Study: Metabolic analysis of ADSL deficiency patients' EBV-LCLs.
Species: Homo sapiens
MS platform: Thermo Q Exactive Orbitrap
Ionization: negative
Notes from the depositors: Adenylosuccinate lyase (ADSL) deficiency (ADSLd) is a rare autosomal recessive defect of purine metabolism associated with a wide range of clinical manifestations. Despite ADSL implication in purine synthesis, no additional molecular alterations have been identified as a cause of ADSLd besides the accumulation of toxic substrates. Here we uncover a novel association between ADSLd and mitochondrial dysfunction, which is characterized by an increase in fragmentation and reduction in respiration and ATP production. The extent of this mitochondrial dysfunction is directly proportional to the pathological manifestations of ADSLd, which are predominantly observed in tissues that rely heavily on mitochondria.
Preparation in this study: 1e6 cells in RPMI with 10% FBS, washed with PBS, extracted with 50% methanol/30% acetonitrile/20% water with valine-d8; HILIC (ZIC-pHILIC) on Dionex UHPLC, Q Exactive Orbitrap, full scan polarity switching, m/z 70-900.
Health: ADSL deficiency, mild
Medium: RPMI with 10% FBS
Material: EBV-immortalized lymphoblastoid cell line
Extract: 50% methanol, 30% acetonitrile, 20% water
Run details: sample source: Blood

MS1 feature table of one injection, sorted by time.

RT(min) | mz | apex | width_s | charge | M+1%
5.92 | 169.051 | 4.2e4 | 86 | - | -
5.92 | 299.044 | 4.1e4 | 14 | - | -
5.94 | 149.046 | 2.6e5 | 28 | - | -
5.94 | 295.119 | 4.2e4 | 8 | - | -
5.96 | 249.782 | 6.3e4 | 28 | - | -
5.96 | 99.020 | 5.4e4 | 118 | - | -
5.96 | 211.061 | 5.1e4 | 39 | - | -
5.99 | 85.030 | 4.5e5 | 30 | - | -
5.99 | 117.075 | 1.4e5 | 21 | - | -
5.99 | 124.117 | 1.2e5 | 9 | - | -
5.99 | 207.087 | 4.4e4 | 18 | - | -
5.99 | 254.104 | 4.2e4 | 26 | - | -
6.01 | 98.025 | 4.1e5 | 43 | - | -
6.01 | 125.900 | 2.8e5 | 14 | - | -
6.01 | 206.950 | 1.8e5 | 119 | - | -
6.01 | 260.129 | 8.3e4 | 30 | - | -
6.01 | 226.109 | 8.2e4 | 30 | - | -
6.01 | 124.135 | 7.4e4 | 11 | - | -
6.01 | 194.940 | 6.1e4 | 23 | - | -
6.01 | 137.001 | 4.6e4 | 11 | - | -
6.01 | 283.119 | 4.3e4 | 16 | - | -
6.03 | 146.966 | 3.0e5 | 97 | - | -
6.03 | 124.117 | 1.8e5 | 6 | - | -
6.03 | 124.109 | 8.5e4 | 11 | - | -
6.03 | 131.013 | 7.6e4 | 147 | - | -
6.03 | 376.044 | 7.6e4 | 13 | - | -
6.03 | 336.051 | 7.3e4 | 19 | - | -
6.03 | 442.016 | 6.3e4 | 15 | - | -
6.03 | 171.078 | 6.2e4 | 45 | - | -
6.03 | 112.999 | 4.9e4 | 11 | - | -
6.03 | 305.176 | 4.4e4 | 32 | - | -
6.05 | 78.919 | 2.8e5 | 13 | - | -
6.05 | 271.234 | 1.9e5 | 19 | - | -
6.05 | 208.104 | 1.3e5 | 21 | - | -
6.05 | 124.136 | 1.2e5 | 14 | - | -
6.05 | 114.936 | 1.2e5 | 21 | - | -
6.05 | 269.103 | 6.9e4 | 61 | - | -
6.05 | 130.095 | 6.9e4 | 90 | - | -
6.05 | 330.172 | 5.3e4 | 26 | - | -
6.05 | 154.051 | 5.0e4 | 110 | - | -
6.05 | 263.183 | 4.9e4 | 16 | - | -
6.07 | 187.098 | 1.8e5 | 52 | - | -
6.07 | 110.000 | 1.2e5 | 110 | - | -
6.07 | 381.204 | 9.7e4 | 118 | - | -
6.07 | 116.960 | 6.9e4 | 127 | - | -
6.07 | 281.140 | 5.0e4 | 71 | - | -
6.07 | 137.036 | 4.4e4 | 10 | - | -
6.07 | 220.110 | 4.3e4 | 20 | - | -
6.09 | 80.012 | 3.9e5 | 20 | - | -
6.09 | 298.087 | 3.0e5 | 21 | - | -
6.09 | 125.119 | 1.1e5 | 16 | - | -
6.09 | 307.167 | 8.3e4 | 37 | - | -
6.09 | 270.079 | 6.3e4 | 19 | - | -
6.09 | 346.872 | 6.1e4 | 9 | - | -
6.09 | 219.088 | 5.8e4 | 18 | - | -
6.09 | 311.114 | 4.9e4 | 10 | - | -
6.09 | 247.119 | 4.9e4 | 14 | - | -
6.09 | 245.103 | 4.5e4 | 28 | - | -
6.09 | 204.088 | 4.4e4 | 28 | - | -
6.09 | 166.023 | 4.4e4 | 14 | - | -
6.09 | 200.174 | 4.2e4 | 70 | - | -
6.11 | 125.900 | 4.4e5 | 14 | - | -
6.11 | 156.067 | 2.0e5 | 261 | - | -
6.11 | 118.005 | 7.3e4 | 95 | - | -
6.11 | 149.024 | 4.2e4 | 30 | - | -
6.13 | 127.897 | 2.2e5 | 15 | - | -
6.13 | 223.798 | 1.7e5 | 13 | - | -
6.13 | 241.108 | 4.8e4 | 31 | - | -
6.13 | 219.161 | 4.6e4 | 33 | - | -
6.13 | 297.135 | 4.5e4 | 16 | - | -
6.13 | 124.105 | 4.2e4 | 6 | - | -
6.15 | 220.008 | 2.0e5 | 29 | - | -
6.15 | 164.114 | 1.6e5 | 24 | - | -
6.15 | 221.801 | 1.2e5 | 15 | - | -
6.15 | 212.024 | 9.8e4 | 23 | - | -
6.15 | 253.087 | 4.8e4 | 41 | - | -
6.15 | 348.870 | 4.7e4 | 19 | - | -
6.15 | 241.072 | 4.6e4 | 25 | - | -
6.15 | 130.059 | 4.2e4 | 36 | - | -
6.17 | 134.895 | 4.5e5 | 5 | - | -
6.17 | 225.796 | 1.0e5 | 13 | - | -
6.17 | 124.107 | 7.8e4 | 14 | - | -
6.17 | 94.984 | 5.7e4 | 11 | - | -
6.17 | 152.117 | 4.6e4 | 19 | - | -
6.17 | 193.051 | 4.4e4 | 13 | - | -
6.19 | 179.071 | 4.4e4 | 23 | - | -
6.22 | 124.127 | 1.7e5 | 11 | - | -
6.22 | 108.046 | 4.7e4 | 15 | - | -
6.22 | 168.067 | 4.2e4 | 10 | - | -
6.24 | 151.061 | 2.1e5 | 23 | - | -
6.24 | 182.080 | 1.0e5 | 9 | - | -
6.24 | 124.129 | 4.3e4 | 19 | - | -
6.28 | 180.926 | 2.0e5 | 11 | - | -
6.28 | 246.898 | 9.8e4 | 11 | - | -
6.28 | 286.891 | 6.6e4 | 10 | - | -
6.28 | 94.984 | 5.9e4 | 11 | - | -
6.28 | 216.781 | 4.2e4 | 23 | - | -
6.30 | 199.805 | 4.0e5 | 6 | - | -
6.30 | 214.783 | 5.3e4 | 14 | - | -
6.30 | 219.142 | 4.5e4 | 19 | - | -
6.32 | 182.923 | 7.0e4 | 13 | - | -
6.32 | 200.890 | 6.0e4 | 10 | - | -
6.32 | 174.012 | 4.6e4 | 8 | - | -
6.32 | 213.784 | 4.2e4 | 8 | - | -
6.34 | 92.928 | 3.0e5 | 6 | - | -
6.34 | 172.015 | 1.2e5 | 14 | - | -
6.34 | 224.013 | 9.0e4 | 25 | - | -
6.34 | 238.885 | 5.7e4 | 8 | - | -
6.34 | 140.934 | 5.6e4 | 13 | - | -
6.36 | 158.944 | 6.1e4 | 19 | - | -
6.38 | 76.970 | 2.6e5 | 13 | - | -
6.38 | 125.900 | 2.2e5 | 9 | - | -
6.38 | 198.892 | 1.2e5 | 10 | - | -
6.38 | 251.918 | 5.6e4 | 14 | - | -
6.40 | 94.925 | 5.2e5 | 8 | - | -
6.40 | 308.996 | 2.2e5 | 21 | - | -
6.40 | 174.840 | 6.0e4 | 14 | - | -
6.40 | 295.084 | 4.5e4 | 6 | - | -
6.42 | 189.035 | 2.7e5 | 18 | - | -
6.42 | 249.920 | 1.2e5 | 18 | - | -
6.42 | 386.973 | 5.1e4 | 15 | - | -
6.44 | 135.895 | 3.7e5 | 45 | - | -
6.44 | 238.049 | 9.4e4 | 26 | - | -
6.47 | 114.052 | 1.1e5 | 10 | - | -
6.47 | 247.923 | 1.0e5 | 13 | - | -
6.47 | 192.989 | 9.2e4 | 33 | - | -
6.47 | 333.112 | 7.0e4 | 14 | - | -
6.47 | 134.918 | 6.5e4 | 15 | - | -
6.47 | 178.843 | 6.3e4 | 18 | - | -
6.47 | 240.046 | 4.4e4 | 19 | - | -
6.47 | 115.052 | 4.3e4 | 11 | - | -
6.49 | 135.034 | 1.5e5 | 29 | - | -
6.49 | 419.177 | 1.2e5 | 38 | - | -
6.49 | 284.091 | 4.9e4 | 10 | - | -
6.49 | 259.097 | 4.7e4 | 10 | - | -
6.51 | 240.065 | 2.5e5 | 44 | - | -
6.51 | 189.077 | 8.9e4 | 60 | - | -
6.51 | 411.090 | 8.0e4 | 16 | - | -
6.51 | 172.842 | 6.1e4 | 15 | - | -
6.51 | 189.041 | 6.1e4 | 14 | - | -
6.51 | 207.088 | 5.4e4 | 41 | - | -
6.53 | 74.962 | 3.7e5 | 44 | - | -
6.53 | 242.062 | 9.3e4 | 41 | - | -
6.53 | 111.009 | 6.2e4 | 16 | - | -
6.53 | 120.949 | 6.1e4 | 44 | - | -
6.53 | 99.020 | 5.4e4 | 8 | - | -
6.53 | 325.117 | 5.0e4 | 13 | - | -
6.55 | 418.184 | 8.5e4 | 28 | - | -
6.55 | 261.055 | 8.1e4 | 31 | - | -
6.55 | 223.109 | 7.9e4 | 24 | - | -
6.55 | 279.053 | 7.0e4 | 9 | - | -
6.55 | 228.046 | 6.6e4 | 12 | - | -
6.55 | 271.119 | 5.4e4 | 29 | - | -
6.55 | 288.022 | 5.2e4 | 10 | - | -
6.55 | 241.108 | 5.2e4 | 21 | - | -
6.55 | 115.053 | 4.5e4 | 11 | - | -
6.57 | 192.088 | 1.6e5 | 26 | - | -
6.57 | 153.869 | 8.4e4 | 26 | - | -
6.57 | 422.159 | 5.9e4 | 10 | - | -
6.57 | 141.924 | 5.4e4 | 38 | - | -
6.57 | 245.103 | 4.8e4 | 16 | - | -
6.57 | 203.093 | 4.6e4 | 19 | - | -
6.57 | 247.082 | 4.5e4 | 20 | - | -
6.57 | 297.135 | 4.4e4 | 14 | - | -
6.59 | 256.060 | 3.7e5 | 29 | - | -
6.59 | 93.010 | 2.5e5 | 260 | - | -
6.59 | 137.892 | 1.3e5 | 45 | - | -
6.59 | 114.052 | 1.1e5 | 14 | - | -
6.59 | 270.075 | 7.5e4 | 14 | - | -
6.59 | 203.056 | 6.1e4 | 12 | - | -
6.59 | 135.021 | 5.8e4 | 16 | - | -
6.59 | 194.997 | 5.7e4 | 21 | - | -
6.59 | 258.075 | 5.6e4 | 12 | - | -
6.59 | 217.049 | 5.2e4 | 26 | - | -
6.61 | 132.900 | 2.0e5 | 44 | - | -
6.61 | 135.035 | 1.4e5 | 23 | - | -
6.61 | 328.169 | 7.6e4 | 30 | - | -
6.61 | 539.845 | 5.9e4 | 10 | - | -
6.61 | 267.076 | 5.8e4 | 36 | - | -
6.63 | 112.986 | 4.2e5 | 21 | - | -
6.63 | 152.872 | 3.7e5 | 29 | - | -
6.63 | 272.795 | 1.3e5 | 29 | - | -
6.63 | 244.119 | 7.7e4 | 21 | - | -
6.63 | 108.902 | 7.6e4 | 24 | - | -
6.63 | 190.072 | 7.0e4 | 20 | - | -
6.63 | 220.083 | 6.6e4 | 21 | - | -
6.63 | 347.138 | 6.0e4 | 20 | - | -
6.63 | 131.046 | 5.3e4 | 25 | - | -
6.63 | 156.866 | 5.2e4 | 18 | - | -
6.63 | 241.072 | 5.1e4 | 12 | - | -
6.63 | 249.058 | 4.6e4 | 8 | - | -
6.63 | 385.142 | 4.4e4 | 7 | - | -
6.65 | 188.093 | 4.4e5 | 26 | - | -
6.65 | 417.181 | 3.9e5 | 35 | - | -
6.65 | 326.760 | 2.3e5 | 29 | - | -
6.65 | 210.842 | 2.1e5 | 34 | - | -
6.65 | 328.757 | 2.0e5 | 30 | - | -
6.65 | 99.926 | 1.1e5 | 21 | - | -
6.65 | 444.674 | 8.8e4 | 24 | - | -
6.65 | 388.713 | 8.2e4 | 24 | - | -
6.65 | 502.633 | 8.2e4 | 20 | - | -
6.65 | 178.054 | 8.1e4 | 33 | - | -
6.65 | 386.183 | 7.4e4 | 23 | - | -
6.65 | 191.020 | 7.4e4 | 15 | - | -
6.65 | 560.592 | 7.2e4 | 19 | - | -
6.65 | 259.059 | 5.8e4 | 20 | - | -
6.65 | 273.075 | 5.1e4 | 19 | - | -
6.65 | 224.093 | 5.0e4 | 14 | - | -
6.65 | 133.014 | 4.8e4 | 19 | - | -
6.65 | 240.088 | 4.5e4 | 14 | - | -
6.67 | 266.804 | 2.8e5 | 31 | - | -
6.67 | 154.869 | 2.7e5 | 29 | - | -
6.67 | 137.034 | 2.3e5 | 28 | - | -
6.67 | 162.839 | 2.1e5 | 6 | - | -
6.67 | 258.057 | 1.2e5 | 34 | - | -
6.67 | 226.049 | 1.2e5 | 40 | - | -
6.67 | 324.763 | 1.2e5 | 28 | - | -
6.67 | 242.104 | 1.1e5 | 36 | - | -
6.67 | 281.091 | 1.0e5 | 33 | - | -
6.67 | 154.037 | 8.4e4 | 25 | - | -
6.67 | 442.678 | 7.9e4 | 25 | - | -
6.67 | 562.589 | 7.6e4 | 6 | - | -
6.67 | 125.061 | 6.8e4 | 13 | - | -
6.67 | 219.167 | 6.7e4 | 8 | - | -
6.67 | 140.986 | 6.6e4 | 18 | - | -
6.67 | 446.672 | 6.4e4 | 20 | - | -
6.67 | 479.889 | 6.2e4 | 29 | - | -
6.67 | 229.049 | 5.4e4 | 20 | - | -
6.67 | 172.025 | 5.3e4 | 9 | - | -
6.67 | 222.044 | 4.5e4 | 14 | - | -
6.67 | 211.061 | 4.4e4 | 9 | - | -
6.70 | 268.801 | 4.8e5 | 31 | - | -
6.70 | 138.860 | 2.7e5 | 48 | - | -
6.70 | 96.977 | 2.0e5 | 18 | - | -
6.70 | 384.719 | 1.1e5 | 28 | - | -
6.70 | 177.034 | 7.7e4 | 10 | - | -
6.70 | 316.981 | 7.1e4 | 20 | - | -
6.70 | 212.887 | 6.5e4 | 20 | - | -
6.70 | 316.140 | 6.2e4 | 19 | - | -
6.70 | 310.130 | 5.7e4 | 20 | - | -
6.70 | 216.088 | 5.3e4 | 21 | - | -
6.70 | 477.892 | 4.7e4 | 11 | - | -
6.70 | 481.887 | 4.7e4 | 13 | - | -
6.70 | 218.067 | 4.5e4 | 15 | - | -
6.70 | 297.086 | 4.4e4 | 11 | - | -
6.72 | 254.080 | 6.0e4 | 10 | - | -
6.72 | 331.150 | 4.9e4 | 20 | - | -
6.72 | 319.132 | 4.4e4 | 10 | - | -
6.72 | 219.209 | 4.1e4 | 14 | - | -
6.74 | 233.103 | 5.4e4 | 34 | - | -
6.74 | 257.104 | 4.9e4 | 29 | - | -
6.74 | 284.775 | 4.8e4 | 28 | - | -
6.74 | 126.020 | 4.5e4 | 21 | - | -
6.74 | 311.102 | 4.3e4 | 13 | - | -
6.76 | 329.153 | 1.3e5 | 28 | - | -
6.76 | 386.716 | 1.3e5 | 23 | - | -
6.76 | 363.972 | 1.1e5 | 28 | - | -
6.76 | 330.754 | 1.0e5 | 26 | - | -
6.76 | 421.931 | 9.9e4 | 31 | - | -
6.76 | 500.636 | 7.9e4 | 20 | - | -
6.76 | 504.630 | 7.8e4 | 19 | - | -
6.76 | 185.022 | 6.2e4 | 20 | - | -
6.76 | 159.103 | 6.2e4 | 14 | - | -
6.76 | 80.975 | 6.1e4 | 16 | - | -
6.76 | 110.899 | 5.4e4 | 16 | - | -
6.76 | 125.900 | 5.2e4 | 11 | - | -
6.76 | 255.088 | 4.6e4 | 15 | - | -
6.78 | 270.798 | 3.7e5 | 30 | - | -
6.78 | 96.973 | 2.2e5 | 20 | - | -
6.78 | 158.082 | 1.2e5 | 54 | - | -
6.78 | 132.030 | 9.8e4 | 24 | - | -
6.78 | 361.975 | 9.1e4 | 33 | - | -
6.78 | 419.934 | 6.9e4 | 24 | - | -
6.78 | 382.722 | 6.6e4 | 19 | - | -
6.78 | 269.901 | 5.8e4 | 11 | - | -
6.78 | 200.174 | 5.5e4 | 20 | - | -
6.78 | 298.047 | 5.2e4 | 15 | - | -
6.78 | 172.062 | 5.0e4 | 29 | - | -
6.78 | 283.155 | 4.9e4 | 8 | - | -
6.78 | 537.848 | 4.9e4 | 18 | - | -
6.78 | 130.931 | 4.7e4 | 6 | - | -
6.80 | 212.929 | 3.7e5 | 18 | - | -
6.80 | 142.051 | 2.6e5 | 67 | - | -
6.80 | 162.839 | 2.3e5 | 6 | - | -
6.80 | 76.970 | 2.1e5 | 19 | - | -
6.80 | 160.842 | 2.0e5 | 8 | - | -
6.80 | 154.881 | 1.1e5 | 23 | - | -
6.80 | 239.004 | 1.1e5 | 18 | - | -
6.80 | 96.996 | 4.6e4 | 11 | - | -
6.82 | 287.912 | 4.2e5 | 15 | - | -
6.82 | 268.902 | 2.2e5 | 33 | - | -
6.82 | 98.974 | 2.0e5 | 13 | - | -
6.82 | 196.065 | 1.6e5 | 31 | - | -
6.82 | 314.906 | 9.4e4 | 10 | - | -
6.82 | 270.899 | 8.5e4 | 35 | - | -
6.82 | 146.867 | 7.4e4 | 9 | - | -
6.82 | 72.943 | 7.1e4 | 8 | - | -
6.82 | 100.971 | 7.0e4 | 21 | - | -
6.82 | 129.039 | 6.4e4 | 15 | - | -
6.82 | 214.837 | 4.7e4 | 9 | - | -
6.84 | 96.922 | 4.6e5 | 23 | - | -
6.84 | 364.890 | 3.2e5 | 15 | 1 | 27
6.84 | 152.884 | 3.1e5 | 30 | - | -
6.84 | 174.947 | 1.4e5 | 10 | - | -
6.84 | 310.902 | 1.2e5 | 11 | - | -
6.84 | 336.899 | 9.5e4 | 13 | - | -
6.84 | 234.922 | 9.3e4 | 14 | - | -
6.84 | 173.957 | 9.1e4 | 18 | - | -
6.84 | 406.903 | 8.7e4 | 24 | - | -
6.84 | 346.879 | 8.6e4 | 14 | - | -
6.84 | 292.892 | 6.2e4 | 5 | - | -
6.84 | 252.942 | 5.9e4 | 9 | - | -
6.84 | 72.993 | 5.9e4 | 88 | - | -
6.84 | 276.932 | 5.5e4 | 5 | - | -
6.84 | 231.088 | 5.5e4 | 24 | - | -
6.84 | 160.062 | 5.2e4 | 23 | - | -
6.84 | 258.921 | 4.9e4 | 9 | - | -
6.84 | 144.870 | 4.5e4 | 9 | - | -
6.84 | 306.077 | 4.1e4 | 14 | - | -
6.86 | 150.887 | 3.5e5 | 26 | - | -
6.86 | 132.946 | 1.4e5 | 7 | - | -
6.86 | 208.845 | 1.4e5 | 34 | - | -
6.86 | 233.924 | 1.3e5 | 15 | - | -
6.86 | 212.840 | 1.3e5 | 28 | - | -
6.86 | 306.013 | 9.7e4 | 33 | - | -
6.86 | 102.020 | 9.6e4 | 24 | - | -
6.86 | 208.945 | 9.0e4 | 7 | - | -
6.86 | 205.075 | 8.3e4 | 28 | - | -
6.86 | 198.954 | 7.5e4 | 11 | - | -
6.86 | 119.947 | 7.3e4 | 54 | - | -
6.86 | 134.943 | 6.7e4 | 4 | - | -
6.86 | 311.912 | 5.7e4 | 7 | - | -
6.86 | 128.892 | 4.7e4 | 5 | - | -
6.88 | 197.093 | 2.9e5 | 20 | - | -
6.88 | 312.909 | 2.3e5 | 11 | 1 | 23
6.88 | 330.919 | 2.0e5 | 11 | 1 | 33
6.88 | 289.909 | 1.9e5 | 15 | - | -
6.88 | 304.016 | 1.3e5 | 30 | - | -
6.88 | 88.004 | 1.0e5 | 43 | - | -
6.88 | 366.977 | 9.9e4 | 24 | - | -
6.88 | 290.906 | 9.3e4 | 14 | - | -
6.88 | 198.023 | 7.3e4 | 87 | - | -
6.88 | 108.938 | 6.7e4 | 8 | - | -
6.88 | 266.983 | 5.5e4 | 18 | - | -
6.90 | 132.954 | 4.3e5 | 31 | - | -
6.90 | 329.923 | 7.4e4 | 5 | - | -
6.90 | 131.957 | 5.6e4 | 15 | - | -
6.90 | 212.093 | 4.7e4 | 20 | - | -
6.90 | 213.150 | 4.7e4 | 34 | - | -
6.90 | 288.917 | 4.1e4 | 16 | - | -
6.92 | 111.020 | 3.7e5 | 10 | - | -
6.92 | 162.041 | 8.1e4 | 8 | - | -
6.92 | 105.019 | 6.1e4 | 26 | - | -
6.95 | 75.009 | 2.7e5 | 364 | - | -
6.95 | 76.959 | 1.7e5 | 40 | - | -
6.95 | 146.046 | 1.2e5 | 24 | - | -
6.95 | 139.015 | 1.1e5 | 10 | - | -
6.95 | 181.062 | 6.2e4 | 9 | - | -
6.95 | 147.066 | 6.1e4 | 5 | - | -
6.95 | 168.078 | 5.6e4 | 11 | - | -
6.95 | 239.093 | 5.5e4 | 15 | - | -
6.95 | 241.072 | 4.1e4 | 5 | - | -
6.97 | 197.808 | 3.6e5 | 8 | - | -
6.97 | 195.811 | 3.3e5 | 6 | - | -
6.97 | 118.952 | 2.0e5 | 23 | - | -
6.97 | 254.882 | 1.6e5 | 10 | - | -
6.97 | 199.805 | 1.6e5 | 9 | - | -
6.97 | 162.839 | 1.6e5 | 5 | - | -
6.97 | 311.114 | 6.0e4 | 11 | - | -
6.97 | 253.218 | 5.5e4 | 56 | - | -
6.97 | 317.116 | 4.1e4 | 14 | - | -
6.99 | 245.044 | 1.4e5 | 23 | - | -
6.99 | 174.839 | 8.9e4 | 6 | - | -
6.99 | 154.037 | 8.3e4 | 10 | - | -
6.99 | 176.843 | 6.8e4 | 8 | - | -
6.99 | 250.835 | 6.8e4 | 4 | - | -
6.99 | 308.996 | 6.8e4 | 5 | - | -
6.99 | 144.030 | 6.8e4 | 28 | - | -
6.99 | 211.098 | 6.0e4 | 71 | - | -
6.99 | 159.030 | 5.9e4 | 19 | - | -
6.99 | 247.041 | 5.6e4 | 19 | - | -
6.99 | 411.091 | 5.5e4 | 11 | - | -
6.99 | 245.103 | 5.1e4 | 14 | - | -
7.01 | 176.826 | 1.9e5 | 9 | - | -
7.01 | 198.892 | 1.3e5 | 5 | - | -
7.01 | 269.212 | 5.5e4 | 21 | - | -
7.01 | 156.078 | 4.8e4 | 14 | - | -
7.01 | 141.011 | 4.6e4 | 23 | - | -
7.01 | 178.843 | 4.5e4 | 25 | - | -
7.01 | 219.193 | 4.2e4 | 30 | - | -
7.03 | 180.926 | 1.9e5 | 8 | - | -
7.03 | 85.004 | 1.3e5 | 237 | - | -
7.03 | 215.782 | 1.0e5 | 6 | - | -
7.03 | 216.781 | 9.1e4 | 6 | - | -
7.03 | 175.826 | 7.8e4 | 6 | - | -
7.03 | 214.783 | 7.7e4 | 11 | - | -
7.03 | 224.013 | 7.2e4 | 11 | - | -
7.03 | 352.863 | 6.8e4 | 9 | - | -
7.03 | 158.944 | 6.0e4 | 20 | - | -
7.03 | 182.923 | 5.9e4 | 6 | - | -
